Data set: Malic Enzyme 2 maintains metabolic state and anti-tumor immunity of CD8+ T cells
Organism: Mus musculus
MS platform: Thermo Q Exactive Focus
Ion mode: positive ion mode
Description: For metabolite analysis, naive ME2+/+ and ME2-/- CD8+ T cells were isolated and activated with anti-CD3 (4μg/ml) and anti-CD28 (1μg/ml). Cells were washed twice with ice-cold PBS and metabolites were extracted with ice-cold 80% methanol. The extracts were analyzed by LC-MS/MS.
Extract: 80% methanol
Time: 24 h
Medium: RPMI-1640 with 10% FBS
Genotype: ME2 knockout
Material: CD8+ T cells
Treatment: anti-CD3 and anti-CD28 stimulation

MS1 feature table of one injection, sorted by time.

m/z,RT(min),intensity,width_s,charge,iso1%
356.913,15.43,1.9e6,5,-,-
210.956,15.43,1.9e6,4,-,-
144.927,15.43,1.7e6,9,-,-
308.907,15.43,1.5e6,4,-,-
422.885,15.43,1.4e6,5,-,-
504.888,15.43,1.3e6,4,-,-
228.037,15.43,1.2e6,6,-,-
310.040,15.43,9.5e5,5,-,-
368.946,15.43,9.2e5,5,-,-
384.977,15.43,4.3e5,5,-,-
739.417,15.43,3.0e5,3,-,-
168.946,15.45,2.4e6,7,-,-
446.846,15.45,1.5e6,6,-,-
302.974,15.45,1.2e6,6,-,-
220.971,15.45,1.0e6,15,-,-
318.900,15.45,5.7e5,10,-,-
462.877,15.45,5.3e5,4,-,-
527.956,15.45,4.5e5,7,-,-
424.864,15.45,4.2e5,7,-,-
217.104,15.45,3.3e5,15,-,-
206.055,15.47,2.4e6,13,-,-
340.882,15.47,1.8e6,10,-,-
266.897,15.47,1.3e6,15,-,-
380.874,15.47,1.3e6,9,-,-
505.974,15.47,6.9e5,11,-,-
486.839,15.47,6.5e5,6,-,-
262.907,15.47,5.5e5,80,-,-
552.811,15.47,4.7e5,6,-,-
204.940,15.47,4.4e5,78,-,-
398.840,15.47,3.7e5,9,-,-
529.985,15.47,3.5e5,14,-,-
180.904,15.47,3.2e5,73,-,-
250.892,15.47,2.9e5,39,-,-
310.904,15.47,2.7e5,12,-,-
460.841,15.47,2.5e5,9,-,-
528.940,15.47,2.3e5,7,-,-
588.787,15.47,2.1e5,5,-,-
592.804,15.47,1.7e5,6,-,-
253.924,15.47,1.7e5,35,-,-
178.059,15.47,1.6e5,30,-,-
592.829,15.47,1.5e5,8,-,-
508.846,15.47,1.5e5,7,-,-
483.992,15.50,1.1e6,15,1,11
138.968,15.50,5.9e5,107,-,-
85.076,15.50,4.4e5,11,-,-
244.932,15.50,3.3e5,82,-,-
319.895,15.50,3.1e5,27,-,-
290.884,15.50,2.7e5,27,-,-
505.961,15.50,2.4e5,15,-,-
87.092,15.50,2.3e5,90,-,-
104.107,15.50,1.4e5,48,-,-
376.858,15.50,1.4e5,7,-,-
105.007,15.50,1.1e5,10,-,-
997.501,15.51,2.7e5,9,-,-
567.962,15.51,2.4e5,14,-,-
502.002,15.51,1.9e5,17,-,-
359.888,15.51,1.9e5,26,-,-
425.859,15.51,1.7e5,17,-,-
90.526,15.51,1.2e5,40,-,-
198.989,15.53,6.4e5,106,-,-
484.976,15.53,4.6e5,23,-,-
222.005,15.53,3.6e5,38,-,-
328.853,15.53,2.0e5,25,-,-
179.994,15.53,1.3e5,91,-,-
831.586,15.53,1.2e5,7,3,143
358.892,15.53,1.2e5,11,-,-
716.830,15.53,1.1e5,6,-,-
993.506,15.54,1.4e6,10,1,13
993.305,15.54,1.2e6,9,1,38
997.902,15.54,8.9e5,9,-,-
998.102,15.54,8.1e5,10,-,-
997.701,15.54,7.4e5,9,1,22
998.303,15.54,6.7e5,9,-,-
508.003,15.54,6.6e5,50,-,-
115.123,15.54,4.8e5,56,-,-
113.107,15.54,3.7e5,37,-,-
831.753,15.54,1.7e5,7,-,-
480.822,15.54,1.4e5,17,-,-
414.850,15.54,1.2e5,27,-,-
156.978,15.54,1.1e5,9,-,-
993.706,15.56,1.4e6,10,-,-
993.906,15.56,1.1e6,8,-,-
994.107,15.56,7.7e5,9,-,-
998.503,15.56,4.1e5,10,-,-
828.089,15.56,2.5e5,6,3,88
185.077,15.56,2.3e5,22,-,-
139.123,15.56,1.7e5,23,-,-
529.972,15.56,1.5e5,29,-,-
348.843,15.56,1.3e5,26,-,-
525.002,15.56,1.2e5,19,-,-
589.944,15.56,1.2e5,15,-,-
988.514,15.57,5.2e5,8,-,-
827.922,15.57,2.4e5,6,3,103
563.978,15.57,2.2e5,17,-,-
987.712,15.57,1.7e5,10,-,-
242.878,15.57,1.6e5,55,-,-
823.596,15.57,1.5e5,8,-,-
823.428,15.57,1.3e5,6,3,146
996.906,15.57,1.1e5,7,-,-
988.113,15.59,6.6e5,8,1,13
